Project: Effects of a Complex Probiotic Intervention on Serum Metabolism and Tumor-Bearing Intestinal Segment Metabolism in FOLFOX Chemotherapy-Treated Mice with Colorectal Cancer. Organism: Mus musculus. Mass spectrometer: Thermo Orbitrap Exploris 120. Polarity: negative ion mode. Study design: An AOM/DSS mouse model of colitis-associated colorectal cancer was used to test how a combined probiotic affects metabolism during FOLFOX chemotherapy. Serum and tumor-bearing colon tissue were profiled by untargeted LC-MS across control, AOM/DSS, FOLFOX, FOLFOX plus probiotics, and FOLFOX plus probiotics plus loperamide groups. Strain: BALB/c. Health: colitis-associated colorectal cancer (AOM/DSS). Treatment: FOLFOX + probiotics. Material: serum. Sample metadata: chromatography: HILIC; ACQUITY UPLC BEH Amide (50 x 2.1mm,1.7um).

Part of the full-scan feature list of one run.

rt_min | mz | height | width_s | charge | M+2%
0.28 | 961.742 | 2.0e6 | 3 | - | -
0.29 | 473.216 | 1.4e8 | 3 | - | -
0.29 | 239.128 | 6.8e7 | 2 | - | -
0.29 | 195.138 | 5.1e7 | 2 | - | -
0.29 | 158.060 | 3.1e7 | 3 | - | -
0.29 | 413.196 | 1.8e7 | 2 | - | -
0.29 | 116.928 | 2.4e6 | 9 | - | -
0.30 | 771.515 | 4.9e6 | 3 | 1 | -
0.31 | 281.247 | 1.7e9 | 7 | 1 | 2
0.31 | 327.232 | 1.1e9 | 2 | 1 | -
0.31 | 303.232 | 4.8e8 | 2 | 1 | -
0.31 | 561.487 | 1.0e8 | 2 | 1 | -
0.31 | 563.503 | 7.9e7 | 2 | 1 | -
0.31 | 537.487 | 6.5e7 | 2 | - | -
0.31 | 535.471 | 6.4e7 | 2 | 1 | -
0.31 | 329.247 | 5.9e7 | 2 | - | -
0.31 | 293.175 | 5.2e7 | 3 | - | -
0.31 | 129.055 | 5.2e7 | 5 | - | -
0.31 | 559.471 | 4.9e7 | 2 | - | -
0.31 | 309.279 | 4.7e7 | 6 | 1 | -
0.31 | 305.247 | 4.5e7 | 2 | - | -
0.31 | 301.216 | 3.1e7 | 2 | - | -
0.31 | 331.263 | 3.1e7 | 2 | 1 | -
0.31 | 307.263 | 1.9e7 | 7 | - | -
0.31 | 631.471 | 1.6e7 | 4 | - | -
0.31 | 583.471 | 1.2e7 | 3 | - | -
0.31 | 585.487 | 1.2e7 | 3 | - | -
0.31 | 746.510 | 1.1e7 | 2 | 1 | 25
0.31 | 295.262 | 8.3e6 | 6 | - | -
0.31 | 533.455 | 8.1e6 | 3 | 1 | -
0.31 | 774.540 | 7.3e6 | 2 | 1 | 27
0.31 | 509.456 | 6.7e6 | 3 | - | -
0.31 | 297.279 | 5.8e6 | 6 | - | -
0.31 | 311.295 | 5.2e6 | 7 | 1 | -
0.31 | 355.263 | 4.7e6 | 2 | - | -
0.31 | 221.154 | 4.3e6 | 2 | - | -
0.31 | 213.149 | 4.0e6 | 4 | - | -
0.31 | 357.278 | 3.8e6 | 2 | - | -
0.31 | 137.024 | 3.7e6 | 2 | - | -
0.31 | 337.309 | 3.0e6 | 5 | - | -
0.31 | 157.123 | 2.6e6 | 4 | - | -
0.31 | 199.169 | 2.3e6 | 3 | - | -
0.32 | 816.572 | 7.3e7 | 2 | 1 | -
0.32 | 864.572 | 5.0e7 | 2 | 1 | -
0.32 | 818.587 | 3.1e7 | 3 | - | -
0.32 | 844.603 | 3.0e7 | 3 | 1 | -
0.32 | 840.572 | 2.2e7 | 2 | - | -
0.32 | 868.604 | 1.7e7 | 2 | 1 | -
0.32 | 892.603 | 1.3e7 | 2 | - | -
0.32 | 842.587 | 9.0e6 | 2 | - | -
0.32 | 405.227 | 3.1e6 | 4 | - | -
0.33 | 867.546 | 5.8e6 | 3 | 1 | -
0.34 | 819.547 | 1.0e7 | 3 | 1 | -
0.34 | 821.561 | 6.5e6 | 3 | - | -
0.34 | 1040.819 | 6.4e6 | 4 | 1 | -
0.34 | 1064.819 | 4.9e6 | 3 | 1 | -
0.34 | 1012.790 | 4.2e6 | 4 | 1 | -
0.34 | 761.579 | 4.0e6 | 2 | 1 | -
0.34 | 848.581 | 3.0e6 | 3 | - | -
0.34 | 363.250 | 2.3e6 | 3 | - | -
0.35 | 249.006 | 1.3e7 | 3 | - | -
0.35 | 1038.804 | 7.7e6 | 5 | 1 | -
0.35 | 1036.790 | 4.9e6 | 5 | - | -
0.35 | 1084.789 | 4.3e6 | 5 | 1 | -
0.35 | 1066.835 | 4.2e6 | 3 | 1 | -
0.35 | 1088.818 | 3.4e6 | 4 | 1 | -
0.35 | 1062.803 | 3.0e6 | 5 | 1 | -
0.35 | 429.284 | 2.4e6 | 3 | - | -
0.35 | 379.251 | 2.4e6 | 4 | - | -
0.35 | 361.235 | 2.0e6 | 4 | - | -
0.36 | 254.981 | 7.7e7 | 3 | - | -
0.36 | 377.235 | 9.3e6 | 4 | 1 | -
0.36 | 429.194 | 9.3e6 | 3 | - | -
0.36 | 1086.802 | 4.1e6 | 5 | 1 | -
0.36 | 335.078 | 3.5e6 | 4 | - | -
0.36 | 256.977 | 3.1e6 | 3 | - | -
0.36 | 175.024 | 3.1e6 | 3 | - | -
0.36 | 1112.821 | 2.1e6 | 5 | 1 | -
0.36 | 627.461 | 2.0e6 | 3 | - | -
0.38 | 283.263 | 4.0e8 | 7 | 1 | 2
0.38 | 375.219 | 7.5e6 | 4 | 1 | -
0.38 | 583.470 | 6.4e6 | 4 | 1 | -
0.38 | 585.485 | 6.1e6 | 4 | - | -
0.38 | 673.445 | 4.3e6 | 3 | 1 | -
0.38 | 281.274 | 3.2e6 | 5 | - | -
0.38 | 581.453 | 2.2e6 | 4 | 1 | -
0.39 | 279.232 | 1.9e9 | 7 | 1 | -
0.39 | 327.232 | 7.3e8 | 3 | 1 | 2
0.39 | 427.178 | 7.4e7 | 3 | 1 | 3
0.39 | 277.216 | 6.5e7 | 4 | - | -
0.39 | 561.487 | 5.5e7 | 3 | 1 | -
0.39 | 535.471 | 4.2e7 | 3 | 1 | -
0.39 | 559.471 | 3.4e7 | 3 | 1 | -
0.39 | 655.470 | 3.2e7 | 2 | 1 | -
0.39 | 269.247 | 2.5e7 | 7 | - | -
0.39 | 263.022 | 2.2e7 | 3 | 1 | -
0.39 | 344.152 | 1.7e7 | 3 | - | -
0.39 | 539.502 | 1.3e7 | 3 | 1 | -
0.39 | 607.471 | 1.1e7 | 3 | 1 | -
0.39 | 631.470 | 1.1e7 | 3 | 1 | 23
0.39 | 609.486 | 8.0e6 | 3 | 1 | -
0.39 | 566.521 | 7.1e6 | 3 | - | -
0.39 | 677.451 | 3.9e6 | 2 | - | -
0.39 | 325.216 | 2.8e6 | 4 | - | -
0.39 | 182.045 | 2.8e6 | 4 | - | -
0.39 | 567.531 | 2.5e6 | 3 | - | -
0.39 | 268.235 | 2.0e6 | 6 | - | -
0.40 | 255.232 | 1.8e9 | 3 | 1 | 1
0.40 | 253.216 | 1.9e8 | 3 | 1 | 6
0.40 | 227.201 | 9.0e7 | 2 | 1 | -
0.40 | 511.471 | 4.3e7 | 2 | 1 | -
0.40 | 251.201 | 1.8e7 | 3 | 1 | -
0.40 | 241.216 | 1.7e7 | 3 | 1 | -
0.40 | 351.219 | 9.8e6 | 5 | - | -
0.40 | 533.455 | 9.0e6 | 3 | 1 | -
0.40 | 516.258 | 8.8e6 | 2 | - | -
0.40 | 509.455 | 8.4e6 | 4 | 1 | -
0.40 | 557.454 | 4.8e6 | 4 | 1 | -
0.40 | 275.200 | 2.8e6 | 3 | - | -
0.40 | 171.056 | 2.5e6 | 2 | - | -
0.41 | 317.211 | 6.5e7 | 2 | 1 | -
0.41 | 199.169 | 3.5e7 | 2 | - | -
0.41 | 225.185 | 2.9e7 | 2 | 1 | -
0.41 | 223.169 | 2.4e7 | 3 | - | -
0.41 | 249.185 | 1.4e7 | 2 | 1 | -
0.41 | 197.154 | 1.2e7 | 2 | - | -
0.41 | 345.242 | 1.0e7 | 2 | - | -
0.41 | 373.258 | 9.0e6 | 2 | - | -
0.41 | 127.998 | 6.1e6 | 3 | - | -
0.41 | 251.015 | 5.2e6 | 2 | - | -
0.41 | 87.008 | 4.8e6 | 5 | - | -
0.41 | 397.258 | 4.0e6 | 4 | - | -
0.41 | 213.185 | 3.2e6 | 3 | - | -
0.41 | 403.268 | 2.9e6 | 3 | - | -
0.41 | 399.274 | 2.4e6 | 4 | - | -
0.42 | 319.227 | 8.6e8 | 3 | 1 | -
0.42 | 343.226 | 1.2e8 | 2 | 1 | -
0.42 | 736.516 | 4.3e7 | 2 | - | -
0.42 | 883.530 | 3.9e7 | 3 | 1 | 20
0.42 | 271.227 | 1.5e7 | 3 | 1 | -
0.42 | 321.242 | 1.3e7 | 3 | - | -
0.42 | 299.258 | 9.5e6 | 2 | - | -
0.42 | 205.034 | 6.1e6 | 3 | - | -
0.42 | 773.530 | 4.4e6 | 3 | - | -
0.42 | 183.138 | 3.9e6 | 2 | - | -
0.42 | 745.499 | 2.8e6 | 3 | - | -
0.42 | 209.154 | 2.3e6 | 3 | - | -
0.43 | 157.123 | 9.5e7 | 3 | - | -
0.43 | 293.174 | 7.0e7 | 2 | - | -
0.43 | 295.226 | 3.3e7 | 3 | 1 | -
0.43 | 297.242 | 2.6e7 | 2 | 1 | -
0.43 | 236.104 | 1.7e7 | 2 | - | -
0.43 | 221.154 | 1.0e7 | 3 | - | -
0.43 | 269.211 | 9.6e6 | 3 | 1 | -
0.43 | 169.123 | 9.1e6 | 3 | - | -
0.43 | 195.138 | 7.7e6 | 2 | - | -
0.43 | 359.221 | 3.9e6 | 3 | - | -
0.43 | 335.097 | 2.7e6 | 2 | - | -
0.43 | 747.514 | 2.3e6 | 3 | 1 | -
0.44 | 129.055 | 4.5e8 | 3 | 1 | 1
0.44 | 241.180 | 5.2e7 | 2 | 1 | -
0.44 | 335.221 | 1.1e7 | 3 | 1 | -
0.44 | 158.201 | 8.3e6 | 3 | - | -
0.44 | 267.195 | 8.0e6 | 3 | - | -
0.44 | 886.614 | 3.3e6 | 2 | - | -
0.44 | 914.642 | 2.3e6 | 2 | - | -
0.44 | 888.628 | 2.3e6 | 2 | 1 | -
0.44 | 185.117 | 2.2e6 | 3 | - | -
0.45 | 239.164 | 3.6e7 | 3 | 1 | -
0.45 | 447.133 | 1.8e7 | 2 | 1 | -
0.45 | 431.209 | 1.4e7 | 3 | 1 | -
0.45 | 758.575 | 1.1e7 | 2 | - | -
0.45 | 143.107 | 6.7e6 | 3 | - | -
0.45 | 243.195 | 3.7e6 | 3 | - | -
0.45 | 971.657 | 3.7e6 | 2 | 1 | 21
0.46 | 767.529 | 3.4e6 | 3 | 1 | -
0.46 | 443.173 | 3.1e6 | 4 | 1 | -
0.46 | 188.951 | 2.5e6 | 3 | - | -
0.46 | 793.541 | 2.3e6 | 3 | 1 | -
0.46 | 780.479 | 2.1e6 | 2 | - | -
0.47 | 297.133 | 1.7e7 | 3 | 1 | -
0.47 | 213.149 | 8.3e6 | 3 | 1 | -
0.47 | 761.579 | 7.2e6 | 8 | 1 | 21
0.47 | 357.154 | 4.2e6 | 3 | 1 | -
0.47 | 377.059 | 3.3e6 | 3 | - | -
0.47 | 379.057 | 3.2e6 | 3 | - | -
0.47 | 781.483 | 2.1e6 | 3 | 1 | 100
0.49 | 115.040 | 1.0e8 | 5 | 1 | 1
0.49 | 202.050 | 1.2e7 | 3 | 1 | -
0.49 | 215.164 | 3.4e6 | 3 | 1 | -
0.49 | 838.479 | 2.9e6 | 5 | 1 | -
0.49 | 836.477 | 2.5e6 | 5 | 1 | -
0.49 | 313.237 | 2.4e6 | 5 | - | -
0.49 | 129.091 | 2.1e6 | 3 | - | -
0.49 | 864.510 | 2.0e6 | 5 | 1 | 106
0.50 | 80.916 | 1.1e8 | 4 | - | -
0.50 | 78.919 | 9.6e7 | 4 | - | -
0.50 | 815.528 | 6.0e6 | 4 | 1 | -
0.51 | 423.237 | 4.7e6 | 3 | 1 | -
0.51 | 207.102 | 4.0e6 | 3 | 1 | -
